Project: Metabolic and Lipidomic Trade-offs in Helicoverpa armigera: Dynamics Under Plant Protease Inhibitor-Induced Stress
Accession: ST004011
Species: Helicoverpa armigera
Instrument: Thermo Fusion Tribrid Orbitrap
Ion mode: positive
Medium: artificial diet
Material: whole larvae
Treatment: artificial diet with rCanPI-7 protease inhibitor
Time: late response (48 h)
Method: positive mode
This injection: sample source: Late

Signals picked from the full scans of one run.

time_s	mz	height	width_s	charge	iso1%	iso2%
819	882.763	9.4e4	13	-	-	-
820	838.630	2.9e5	22	1	52	-
820	700.624	2.8e5	11	1	59	-
820	784.682	2.0e5	11	1	59	-
820	847.294	1.4e5	7	-	-	-
820	1054.658	1.1e5	7	-	-	-
820	726.640	1.0e5	9	-	-	-
820	810.655	9.9e4	18	-	-	-
820	624.593	7.8e4	9	-	-	-
820	496.421	7.7e4	9	-	-	-
820	944.756	7.2e4	11	-	-	-
822	906.260	3.3e5	13	1	88	63
822	810.698	3.2e5	11	1	54	-
822	842.693	2.5e5	16	-	-	-
822	883.680	1.7e5	22	1	69	-
822	708.650	9.9e4	13	-	-	-
824	782.645	9.2e5	11	1	51	19
824	652.661	4.8e5	15	1	48	-
824	845.724	3.6e5	13	-	-	-
824	915.714	1.6e5	18	-	-	-
824	824.734	1.1e5	18	-	-	-
824	748.622	9.6e4	15	-	-	-
824	316.212	8.0e4	22	-	-	-
824	945.756	8.0e4	9	-	-	-
824	226.951	7.7e4	31	-	-	-
824	512.416	7.6e4	65	-	-	-
824	694.671	7.4e4	13	-	-	-
826	871.740	1.5e6	11	1	66	26
826	935.710	1.2e6	16	1	63	-
826	909.696	8.3e5	22	1	80	-
826	888.714	6.4e5	13	-	-	-
826	914.738	5.5e5	11	-	-	-
826	888.725	5.2e5	15	-	-	-
826	899.761	2.9e5	11	-	-	-
826	961.708	2.8e5	11	1	68	-
826	814.693	2.4e5	9	1	66	-
826	955.809	2.0e5	11	1	85	52
826	1026.845	1.9e5	11	-	-	-
826	977.695	1.7e5	13	1	68	-
826	635.597	1.4e5	15	-	-	-
826	222.193	1.4e5	13	-	-	-
826	293.211	1.3e5	81	-	-	-
826	228.948	1.3e5	13	-	-	-
826	615.499	1.3e5	24	-	-	-
826	916.730	1.2e5	14	-	-	-
826	889.702	1.2e5	18	-	-	-
826	664.660	8.6e4	11	-	-	-
828	858.719	7.5e5	13	1	73	-
828	791.636	5.6e5	24	1	28	-
828	929.798	4.1e5	27	-	-	-
828	987.724	3.5e5	11	1	55	-
828	670.635	3.5e5	5	-	-	-
828	228.693	3.2e5	11	-	-	-
828	1052.861	3.1e5	11	1	59	-
828	750.661	2.4e5	14	-	-	-
828	1027.849	2.3e5	9	-	-	-
828	222.190	2.2e5	13	-	-	-
828	228.697	2.1e5	13	-	-	-
828	809.651	2.1e5	20	-	-	-
828	751.664	1.9e5	14	-	-	-
828	228.944	1.8e5	15	-	-	-
828	724.645	1.7e5	16	1	49	-
828	202.078	1.5e5	7	-	-	-
828	222.441	1.4e5	11	-	-	-
828	1014.662	1.2e5	18	-	-	-
828	222.444	1.1e5	16	-	-	-
828	698.629	1.1e5	16	-	-	-
828	575.504	1.1e5	29	-	-	-
828	540.447	1.1e5	29	-	-	-
828	963.842	1.0e5	27	-	-	-
828	696.687	9.6e4	18	-	-	-
828	385.351	8.5e4	24	-	-	-
830	841.690	5.8e5	26	-	-	-
830	940.798	5.2e5	14	-	-	-
830	696.651	3.5e5	9	1	37	-
830	866.724	3.0e5	13	-	-	-
830	489.314	1.8e5	63	-	-	-
830	638.609	1.5e5	18	-	-	-
830	452.395	9.5e4	51	-	-	-
830	799.668	7.1e4	18	-	-	-
831	840.688	5.2e5	11	-	-	-
831	197.081	4.6e5	11	-	-	-
831	766.671	3.3e5	13	1	48	-
831	645.488	2.5e5	9	-	-	-
831	713.551	2.2e5	11	-	-	-
831	603.441	1.7e5	13	1	43	-
831	577.425	1.5e5	7	-	-	-
831	203.165	1.3e5	7	-	-	-
831	438.379	1.3e5	34	-	-	-
831	614.484	1.3e5	35	-	-	-
831	203.413	9.9e4	11	-	-	-
831	429.089	7.4e4	40	-	-	-
833	850.750	1.1e6	14	1	64	13
833	892.740	9.3e5	11	1	48	-
833	881.722	6.8e5	13	-	-	-
833	814.634	6.2e5	18	-	-	-
833	883.739	5.4e5	13	-	-	-
833	928.797	4.6e5	31	-	-	-
833	840.708	4.2e5	16	1	74	-
833	907.737	3.9e5	13	-	-	-
833	833.584	3.2e5	9	1	72	-
833	868.681	2.7e5	25	1	52	-
833	203.162	2.0e5	9	-	-	-
833	467.316	1.8e5	9	-	-	-
833	777.679	1.8e5	20	-	-	-
833	885.598	1.7e5	11	-	-	-
833	777.618	1.6e5	7	-	-	-
833	956.829	1.3e5	21	-	-	-
833	897.694	1.3e5	9	-	-	-
833	509.363	1.2e5	7	-	-	-
833	312.165	1.1e5	33	-	-	-
835	712.645	1.3e6	13	1	47	-
835	738.661	7.8e5	11	1	63	21
835	908.738	4.0e5	14	1	60	-
835	802.692	3.5e5	16	1	51	-
835	722.666	2.3e5	18	1	70	-
835	843.704	1.8e5	14	-	-	-
835	867.727	1.6e5	13	-	-	-
835	827.674	1.6e5	11	-	-	-
835	822.635	1.3e5	29	-	-	-
835	855.706	1.2e5	9	1	85	-
835	717.601	9.3e4	9	-	-	-
835	584.474	7.8e4	42	-	-	-
837	831.695	1.5e5	20	-	-	-
837	826.672	1.5e5	14	-	-	-
837	678.677	1.4e5	20	-	-	-
837	297.242	9.0e4	21	-	-	-
839	789.683	7.0e5	40	-	-	-
839	916.850	6.5e5	18	-	-	-
839	828.708	3.7e5	14	-	-	-
839	834.719	2.7e5	14	-	-	-
839	812.713	2.5e5	14	1	77	-
839	1054.877	2.0e5	20	-	-	-
839	962.838	1.5e5	31	-	-	-
839	786.697	1.4e5	13	-	-	-
839	769.632	1.1e5	7	-	-	-
839	555.855	9.9e4	13	-	-	-
839	979.707	9.6e4	27	-	-	-
840	772.649	1.2e6	12	-	-	-
840	821.662	6.2e5	16	1	54	-
840	937.727	6.0e5	18	-	-	-
840	819.716	3.7e5	12	-	-	-
840	980.279	2.4e5	13	1	81	83
840	774.658	2.4e5	9	-	-	-
840	916.866	2.3e5	18	-	-	-
840	920.310	1.3e5	11	-	-	-
840	1125.715	7.5e4	12	-	-	-
842	870.724	1.1e6	25	-	-	-
842	911.711	9.5e5	21	1	58	-
842	714.654	3.0e5	11	1	46	-
842	222.697	1.6e5	20	-	-	-
842	229.448	1.5e5	20	-	-	-
842	885.695	1.5e5	31	1	62	-
842	229.201	1.4e5	14	-	-	-
842	222.948	1.3e5	14	-	-	-
842	591.498	1.1e5	14	-	-	-
844	873.754	6.8e5	9	-	-	-
844	854.724	6.3e5	16	1	47	-
844	899.772	4.0e5	9	-	-	-
844	963.722	3.8e5	16	1	71	-
844	222.694	3.0e5	16	-	-	-
844	989.738	2.4e5	16	1	74	-
844	229.197	2.2e5	14	-	-	-
844	1028.861	2.0e5	20	1	63	-
844	726.661	2.0e5	14	1	58	-
844	222.944	1.9e5	16	-	-	-
844	1016.679	1.6e5	16	-	-	-
844	868.779	1.5e5	14	-	-	-
844	953.696	1.3e5	20	1	94	-
844	229.452	1.1e5	9	-	-	-
844	847.739	9.7e4	9	-	-	-
844	796.652	8.1e4	9	-	-	-
844	311.258	7.2e4	55	-	-	-
846	890.741	1.4e6	14	-	-	-
846	752.676	6.6e5	14	1	60	26
846	852.767	4.3e5	14	1	71	-
846	938.730	4.1e5	18	-	-	-
846	890.715	3.9e5	12	1	60	-
846	917.728	2.2e5	11	-	-	-
846	617.514	1.8e5	14	1	52	-
846	947.767	1.6e5	23	-	-	-
846	957.825	1.4e5	18	-	-	-
846	969.822	9.9e4	18	-	-	-
846	846.757	7.5e4	9	-	-	-
848	873.694	1.2e6	12	1	56	-
848	1055.878	1.4e5	14	-	-	-
848	967.698	1.3e5	9	-	-	-
848	864.645	1.1e5	18	-	-	-
848	795.647	9.6e4	12	-	-	-
848	665.460	9.0e4	20	-	-	-
849	672.596	1.0e6	11	1	46	14
849	884.735	9.1e5	12	1	61	-
849	910.751	6.7e5	11	1	47	-
849	847.679	5.9e5	16	1	70	-
851	835.679	5.7e5	9	1	69	22
851	909.751	4.5e5	11	-	-	-
851	655.570	1.6e5	9	-	-	-
851	680.692	1.4e5	16	1	64	-
851	784.651	1.1e5	9	-	-	-
851	465.144	7.0e4	9	-	-	-
